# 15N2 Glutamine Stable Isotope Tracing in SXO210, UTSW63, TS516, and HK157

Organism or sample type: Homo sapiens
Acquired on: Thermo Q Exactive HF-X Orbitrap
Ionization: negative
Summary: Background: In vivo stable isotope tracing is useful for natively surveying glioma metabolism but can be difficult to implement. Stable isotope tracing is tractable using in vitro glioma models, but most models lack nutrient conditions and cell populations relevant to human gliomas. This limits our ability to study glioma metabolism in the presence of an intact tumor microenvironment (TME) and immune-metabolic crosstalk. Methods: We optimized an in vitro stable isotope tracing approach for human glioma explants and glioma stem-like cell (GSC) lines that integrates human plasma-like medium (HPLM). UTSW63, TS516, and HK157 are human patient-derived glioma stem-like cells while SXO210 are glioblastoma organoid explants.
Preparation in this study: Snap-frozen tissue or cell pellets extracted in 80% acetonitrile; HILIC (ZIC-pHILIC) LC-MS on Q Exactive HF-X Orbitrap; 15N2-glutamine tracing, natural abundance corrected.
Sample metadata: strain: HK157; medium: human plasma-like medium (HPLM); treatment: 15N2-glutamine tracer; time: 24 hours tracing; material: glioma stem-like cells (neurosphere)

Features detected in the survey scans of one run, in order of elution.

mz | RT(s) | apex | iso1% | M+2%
295.966 | 519 | 5.3e5 | - | -
275.125 | 519 | 4.1e5 | 12 | -
300.049 | 519 | 2.3e5 | - | -
466.013 | 519 | 2.3e5 | - | -
340.997 | 519 | 1.6e5 | - | -
168.948 | 519 | 1.5e5 | - | -
99.045 | 519 | 1.3e5 | - | -
400.990 | 519 | 1.2e5 | - | -
385.015 | 519 | 1.2e5 | - | -
351.099 | 519 | 1.1e5 | - | -
362.951 | 519 | 9.9e4 | - | -
243.062 | 519 | 9.3e4 | - | -
265.019 | 519 | 8.4e4 | - | -
239.016 | 519 | 8.3e4 | - | -
259.971 | 519 | 7.8e4 | - | -
355.933 | 519 | 7.1e4 | - | -
257.114 | 519 | 5.9e4 | - | -
399.940 | 519 | 5.8e4 | - | -
296.966 | 519 | 5.8e4 | - | -
173.057 | 519 | 5.3e4 | - | -
93.034 | 519 | 4.7e4 | - | -
460.928 | 519 | 4.3e4 | - | -
529.987 | 519 | 4.2e4 | - | -
215.941 | 519 | 4.0e4 | - | -
197.970 | 520 | 3.1e5 | - | -
170.019 | 520 | 1.0e5 | - | -
243.997 | 520 | 9.9e4 | - | -
164.980 | 520 | 9.7e4 | - | -
182.021 | 520 | 8.1e4 | - | -
380.990 | 520 | 6.2e4 | - | -
165.014 | 520 | 5.4e4 | - | -
301.955 | 520 | 5.1e4 | - | -
629.015 | 520 | 4.9e4 | - | -
444.954 | 520 | 4.7e4 | - | -
116.959 | 520 | 4.5e4 | - | -
176.056 | 520 | 4.4e4 | - | -
469.077 | 520 | 4.3e4 | - | -
297.963 | 520 | 4.2e4 | - | -
237.055 | 521 | 5.9e5 | 10 | -
253.050 | 521 | 2.8e5 | - | -
237.989 | 521 | 2.4e5 | - | -
140.043 | 521 | 1.5e5 | - | -
213.944 | 521 | 9.2e4 | - | -
259.037 | 521 | 7.5e4 | - | -
406.038 | 521 | 7.5e4 | - | -
78.972 | 521 | 7.3e4 | - | -
346.977 | 521 | 5.9e4 | - | -
139.007 | 521 | 5.9e4 | - | -
398.130 | 521 | 4.7e4 | - | -
327.064 | 521 | 4.6e4 | - | -
260.023 | 521 | 4.1e4 | - | -
360.011 | 522 | 3.5e5 | - | -
320.075 | 522 | 3.0e5 | - | -
134.047 | 522 | 2.0e5 | - | -
341.999 | 522 | 1.7e5 | - | -
326.000 | 522 | 1.5e5 | - | -
154.062 | 522 | 1.4e5 | - | -
438.984 | 522 | 1.2e5 | - | -
319.992 | 522 | 1.1e5 | - | -
382.100 | 522 | 1.1e5 | - | -
208.065 | 522 | 1.0e5 | - | -
446.031 | 522 | 8.5e4 | - | -
491.061 | 522 | 8.4e4 | - | -
140.008 | 522 | 8.0e4 | - | -
204.051 | 522 | 7.0e4 | - | -
384.987 | 522 | 6.8e4 | - | -
142.929 | 522 | 4.9e4 | - | -
160.949 | 522 | 4.9e4 | - | -
359.119 | 523 | 2.7e5 | - | -
341.974 | 523 | 2.1e5 | - | -
139.982 | 523 | 1.3e5 | - | -
85.029 | 523 | 1.1e5 | - | -
179.062 | 523 | 8.6e4 | - | -
277.033 | 523 | 8.5e4 | - | -
167.979 | 523 | 7.9e4 | - | -
217.023 | 523 | 7.5e4 | - | -
423.977 | 523 | 6.9e4 | - | -
237.015 | 523 | 6.7e4 | - | -
293.010 | 523 | 6.2e4 | - | -
118.051 | 523 | 5.7e4 | - | -
149.994 | 523 | 5.1e4 | - | -
300.005 | 523 | 4.6e4 | - | -
223.028 | 523 | 4.1e4 | - | -
282.033 | 525 | 6.0e5 | - | -
183.016 | 525 | 4.7e5 | - | -
203.067 | 525 | 3.0e5 | 12 | -
274.104 | 525 | 2.4e5 | - | -
221.012 | 525 | 2.3e5 | - | -
242.051 | 525 | 1.8e5 | - | -
205.052 | 525 | 1.2e5 | - | -
233.078 | 525 | 1.2e5 | - | -
284.029 | 525 | 1.2e5 | - | -
357.948 | 525 | 8.9e4 | - | -
445.083 | 525 | 8.7e4 | - | -
217.003 | 525 | 7.6e4 | - | -
343.062 | 525 | 6.3e4 | - | -
195.042 | 525 | 4.9e4 | - | -
387.003 | 525 | 4.6e4 | - | -
261.059 | 526 | 4.8e5 | - | -
125.024 | 526 | 4.5e5 | - | -
207.044 | 526 | 2.8e5 | - | -
99.009 | 526 | 2.5e5 | - | -
171.006 | 526 | 2.4e5 | - | -
113.024 | 526 | 2.0e5 | - | -
270.101 | 526 | 1.6e5 | - | -
517.086 | 526 | 1.3e5 | - | -
159.030 | 526 | 9.5e4 | - | -
129.092 | 526 | 9.0e4 | - | -
97.029 | 526 | 8.5e4 | - | -
316.038 | 526 | 8.3e4 | - | -
223.020 | 526 | 7.2e4 | - | -
278.981 | 526 | 7.1e4 | - | -
265.083 | 526 | 6.9e4 | - | -
78.761 | 526 | 5.3e4 | - | -
123.009 | 526 | 4.8e4 | - | -
142.996 | 526 | 4.7e4 | - | -
174.082 | 527 | 8.1e5 | - | -
271.051 | 527 | 1.0e5 | - | -
225.061 | 527 | 1.0e5 | - | -
201.038 | 527 | 7.7e4 | - | -
105.019 | 527 | 5.1e4 | - | -
374.997 | 527 | 5.1e4 | - | -
177.040 | 527 | 4.9e4 | - | -
94.982 | 527 | 4.6e4 | - | -
224.846 | 528 | 1.5e5 | - | -
266.088 | 528 | 1.4e5 | - | -
512.071 | 528 | 8.5e4 | - | -
171.139 | 528 | 5.9e4 | - | -
77.632 | 528 | 4.6e4 | - | -
137.035 | 528 | 4.2e4 | - | -
196.022 | 529 | 4.9e5 | - | -
175.038 | 529 | 3.1e5 | - | -
293.999 | 529 | 2.6e5 | - | -
278.025 | 529 | 2.3e5 | - | -
224.843 | 529 | 1.7e5 | - | -
337.042 | 529 | 1.2e5 | - | -
256.044 | 529 | 1.1e5 | - | -
231.999 | 529 | 9.9e4 | - | -
337.023 | 529 | 7.5e4 | - | -
173.725 | 529 | 5.2e4 | - | -
410.986 | 529 | 4.8e4 | - | -
173.440 | 529 | 4.1e4 | - | -
88.025 | 529 | 4.1e4 | - | -
115.003 | 530 | 5.3e5 | - | -
156.030 | 530 | 4.9e5 | - | -
371.070 | 530 | 4.5e5 | - | -
169.030 | 530 | 1.7e5 | - | -
412.073 | 530 | 1.4e5 | - | -
283.091 | 530 | 1.3e5 | - | -
315.981 | 530 | 1.2e5 | - | -
385.112 | 530 | 9.6e4 | - | -
428.047 | 530 | 8.2e4 | - | -
138.019 | 530 | 6.1e4 | - | -
300.892 | 530 | 5.6e4 | - | -
586.015 | 530 | 4.4e4 | - | -
112.040 | 531 | 5.9e5 | - | -
87.045 | 531 | 5.4e5 | - | -
174.052 | 531 | 3.1e5 | - | -
243.098 | 531 | 2.8e5 | - | -
174.049 | 531 | 2.3e5 | - | -
407.058 | 531 | 1.3e5 | - | -
211.996 | 531 | 1.2e5 | - | -
331.955 | 531 | 1.0e5 | - | -
275.989 | 531 | 1.0e5 | - | -
74.033 | 531 | 6.7e4 | - | -
192.018 | 533 | 5.5e5 | - | -
120.981 | 533 | 2.2e5 | - | -
327.950 | 533 | 1.3e5 | - | -
314.013 | 533 | 1.1e5 | - | -
526.077 | 533 | 1.0e5 | - | -
384.828 | 533 | 9.0e4 | - | -
211.025 | 533 | 8.9e4 | - | -
692.038 | 533 | 6.4e4 | - | -
418.090 | 533 | 5.6e4 | - | -
102.970 | 533 | 4.9e4 | - | -
241.217 | 533 | 4.2e4 | - | -
261.109 | 534 | 7.0e5 | 12 | -
421.064 | 534 | 6.0e5 | - | -
311.976 | 534 | 3.3e5 | - | -
247.984 | 534 | 3.2e5 | - | -
323.008 | 534 | 3.0e5 | - | -
443.046 | 534 | 3.0e5 | - | -
131.035 | 534 | 2.0e5 | - | -
168.985 | 534 | 1.9e5 | - | -
289.995 | 534 | 1.6e5 | - | -
198.918 | 534 | 1.5e5 | - | -
367.943 | 534 | 1.3e5 | - | -
338.982 | 534 | 1.2e5 | - | -
432.096 | 534 | 1.1e5 | - | -
459.020 | 534 | 1.0e5 | - | -
654.082 | 534 | 1.0e5 | - | -
373.029 | 534 | 9.7e4 | - | -
363.001 | 534 | 9.5e4 | - | -
492.033 | 534 | 7.0e4 | - | -
314.002 | 534 | 5.9e4 | - | -
387.117 | 534 | 5.6e4 | - | -
186.998 | 534 | 5.5e4 | - | -
470.051 | 534 | 5.2e4 | - | -
115.023 | 534 | 4.1e4 | - | -
323.028 | 535 | 5.1e5 | 10 | -
288.006 | 535 | 2.0e5 | - | -
351.969 | 535 | 1.7e5 | - | -
134.028 | 535 | 1.4e5 | - | -
403.011 | 535 | 1.2e5 | - | -
454.078 | 535 | 1.1e5 | - | -
198.958 | 535 | 1.1e5 | - | -
176.936 | 535 | 9.8e4 | - | -
120.012 | 535 | 6.5e4 | - | -
345.961 | 535 | 5.9e4 | - | -
269.995 | 535 | 5.8e4 | - | -
362.079 | 535 | 4.6e4 | - | -
259.016 | 536 | 3.4e5 | 8 | -
325.034 | 536 | 1.7e5 | - | -
322.044 | 536 | 1.6e5 | - | -
329.987 | 536 | 1.6e5 | - | -
112.051 | 536 | 1.3e5 | - | -
222.057 | 536 | 6.9e4 | - | -
150.970 | 536 | 6.4e4 | - | -
514.015 | 536 | 5.2e4 | - | -
114.936 | 536 | 5.2e4 | - | -
613.140 | 537 | 2.9e5 | 29 | -
378.974 | 537 | 1.2e5 | - | -
283.034 | 537 | 8.0e4 | - | -
260.088 | 537 | 7.8e4 | - | -
221.000 | 537 | 7.3e4 | - | -
126.031 | 537 | 6.8e4 | - | -
182.020 | 537 | 6.7e4 | - | -
99.009 | 537 | 6.1e4 | - | -
379.136 | 537 | 5.7e4 | - | -
384.985 | 537 | 5.0e4 | - | -
483.008 | 537 | 4.9e4 | - | -
157.994 | 537 | 4.3e4 | - | -
302.533 | 538 | 5.9e5 | 21 | -
356.992 | 538 | 5.0e5 | 13 | -
203.067 | 538 | 3.9e5 | - | -
146.046 | 538 | 2.2e5 | - | -
644.030 | 538 | 1.5e5 | 25 | -
391.058 | 538 | 1.5e5 | - | -
467.035 | 538 | 1.2e5 | - | -
190.035 | 538 | 5.7e4 | - | -
237.091 | 538 | 5.1e4 | - | -
413.040 | 538 | 5.0e4 | - | -
173.057 | 538 | 4.7e4 | - | -
299.008 | 538 | 4.7e4 | - | -
341.019 | 538 | 4.7e4 | - | -
307.074 | 538 | 4.1e4 | - | -
324.945 | 540 | 8.1e5 | - | -
628.056 | 540 | 3.0e5 | 19 | -
338.988 | 540 | 2.5e5 | - | -
228.957 | 540 | 2.4e5 | - | -
174.947 | 540 | 2.4e5 | - | -
374.978 | 540 | 1.5e5 | - | -
390.953 | 540 | 8.0e4 | - | -
325.944 | 540 | 7.6e4 | - | -
376.976 | 540 | 7.3e4 | - | -
170.996 | 540 | 6.2e4 | - | -
160.949 | 540 | 5.9e4 | - | -
392.950 | 540 | 5.7e4 | - | -
124.007 | 540 | 5.4e4 | - | -
154.062 | 540 | 4.9e4 | - | -
119.011 | 540 | 4.6e4 | - | -
332.931 | 540 | 4.4e4 | - | -
162.982 | 540 | 4.4e4 | - | -
116.928 | 541 | 9.7e4 | - | -
382.550 | 541 | 9.4e4 | 30 | -
402.922 | 541 | 9.0e4 | - | -
650.038 | 541 | 7.4e4 | - | -
342.955 | 541 | 7.4e4 | - | -
326.942 | 541 | 6.4e4 | - | -
168.995 | 541 | 5.5e4 | - | -
96.952 | 541 | 5.4e4 | - | -
666.012 | 541 | 4.9e4 | - | -
168.949 | 542 | 1.4e5 | - | -
193.035 | 542 | 1.0e5 | - | -
250.994 | 542 | 8.7e4 | - | -
246.073 | 542 | 5.9e4 | - | -
351.997 | 542 | 5.4e4 | - | -
309.170 | 542 | 4.3e4 | - | -
272.964 | 542 | 4.2e4 | - | -
115.999 | 543 | 5.8e5 | - | -
258.921 | 543 | 2.4e5 | - | -
319.114 | 543 | 1.5e5 | - | -
385.957 | 543 | 1.3e5 | - | -
257.924 | 543 | 6.2e4 | - | -
217.046 | 543 | 5.7e4 | - | -
366.986 | 543 | 4.7e4 | - | -
130.957 | 543 | 4.0e4 | - | -
124.999 | 544 | 6.3e5 | - | -
369.983 | 544 | 2.2e5 | - | -
347.003 | 544 | 1.5e5 | - | -
116.928 | 544 | 1.3e5 | - | -
219.062 | 544 | 1.2e5 | - | -
384.959 | 544 | 8.8e4 | - | -
209.934 | 544 | 8.0e4 | - | -
236.918 | 544 | 5.2e4 | - | -
288.909 | 544 | 5.1e4 | - | -
216.036 | 544 | 5.0e4 | - | -
223.020 | 544 | 4.2e4 | - | -
344.032 | 544 | 4.1e4 | - | -
210.931 | 545 | 3.2e5 | - | -
286.912 | 545 | 1.6e5 | - | -
235.953 | 545 | 1.2e5 | - | -
340.924 | 545 | 1.0e5 | - | -
347.040 | 545 | 1.0e5 | - | -
348.998 | 545 | 6.4e4 | - | -
254.961 | 545 | 4.7e4 | - | -
337.898 | 545 | 4.6e4 | - | -
286.916 | 545 | 4.1e4 | - | -
204.970 | 547 | 7.7e4 | - | -
188.056 | 547 | 6.0e4 | - | -
233.924 | 547 | 5.6e4 | - | -
335.902 | 547 | 4.3e4 | - | -
129.019 | 548 | 4.2e5 | - | -
145.062 | 548 | 1.1e5 | - | -
103.040 | 548 | 6.8e4 | - | -
445.010 | 548 | 6.5e4 | - | -
328.980 | 549 | 3.8e5 | - | -
251.003 | 549 | 3.7e5 | - | -
229.012 | 549 | 1.7e5 | - | -
250.007 | 549 | 1.1e5 | - | -
327.984 | 549 | 1.0e5 | - | -
406.958 | 549 | 5.0e4 | - | -
289.964 | 549 | 4.8e4 | - | -
140.986 | 549 | 4.5e4 | - | -
259.030 | 550 | 1.4e5 | - | -
289.115 | 550 | 9.0e4 | - | -
299.965 | 550 | 5.9e4 | - | -
154.014 | 550 | 5.1e4 | - | -
448.004 | 550 | 4.6e4 | - | -
172.025 | 550 | 4.3e4 | - | -
436.939 | 550 | 4.1e4 | - | -
541.034 | 551 | 6.2e5 | 16 | -
316.981 | 551 | 2.0e5 | - | -
560.140 | 551 | 1.7e5 | - | -
440.973 | 551 | 1.4e5 | - | -
460.984 | 551 | 1.3e5 | - | -
337.999 | 551 | 9.6e4 | - | -
285.019 | 551 | 9.2e4 | - | -
155.009 | 551 | 8.7e4 | - | -
439.002 | 551 | 8.6e4 | - | -
318.978 | 551 | 8.4e4 | - | -
200.954 | 551 | 8.4e4 | - | -
476.958 | 551 | 8.4e4 | - | -
139.007 | 551 | 8.0e4 | - | -
423.028 | 551 | 8.0e4 | - | -
492.954 | 551 | 7.2e4 | - | -
379.136 | 551 | 6.6e4 | - | -
332.955 | 551 | 6.4e4 | - | -
173.009 | 551 | 6.3e4 | - | -
190.018 | 551 | 5.7e4 | - | -
600.972 | 551 | 5.1e4 | - | -
429.020 | 551 | 5.0e4 | - | -
176.936 | 551 | 4.8e4 | - | -
422.023 | 551 | 4.6e4 | - | -
209.012 | 551 | 4.3e4 | - | -
447.071 | 551 | 4.1e4 | - | -
138.980 | 551 | 4.0e4 | - | -
414.977 | 552 | 7.0e5 | - | -
356.999 | 552 | 6.5e5 | 7 | -
426.022 | 552 | 5.8e5 | 10 | -
174.947 | 552 | 5.0e5 | - | -
318.989 | 552 | 4.6e5 | - | -
378.981 | 552 | 4.1e5 | - | -
362.996 | 552 | 3.3e5 | - | -
557.008 | 552 | 2.4e5 | - | -
112.040 | 552 | 2.0e5 | - | -
394.955 | 552 | 1.6e5 | - | -
116.928 | 552 | 1.5e5 | - | -
241.012 | 552 | 1.3e5 | - | -
416.966 | 552 | 1.1e5 | - | -
579.019 | 552 | 1.1e5 | - | -
660.993 | 552 | 7.6e4 | - | -
521.102 | 552 | 7.1e4 | - | -
422.963 | 552 | 6.8e4 | - | -
449.152 | 552 | 6.6e4 | - | -
398.955 | 552 | 5.9e4 | - | -
432.987 | 552 | 5.3e4 | - | -
277.033 | 552 | 5.2e4 | - | -
338.066 | 552 | 4.7e4 | - | -
234.913 | 554 | 2.2e5 | - | -
325.184 | 554 | 1.9e5 | 22 | -
252.924 | 554 | 1.7e5 | - | -
208.065 | 554 | 1.2e5 | - | -
578.990 | 554 | 9.2e4 | - | -
216.928 | 554 | 8.7e4 | - | -
267.029 | 554 | 8.0e4 | - | -
362.000 | 554 | 8.0e4 | - | -
215.067 | 554 | 7.8e4 | - | -
141.020 | 554 | 7.8e4 | - | -
563.016 | 554 | 7.1e4 | - | -
358.947 | 554 | 7.0e4 | - | -
312.891 | 554 | 6.4e4 | - | -
464.944 | 554 | 6.2e4 | - | -
411.948 | 554 | 6.2e4 | - | -
676.967 | 554 | 6.0e4 | - | -
332.974 | 554 | 5.9e4 | - | -
119.059 | 554 | 5.7e4 | - | -
416.974 | 554 | 5.5e4 | - | -
247.093 | 554 | 5.5e4 | - | -
438.948 | 554 | 4.3e4 | - | -
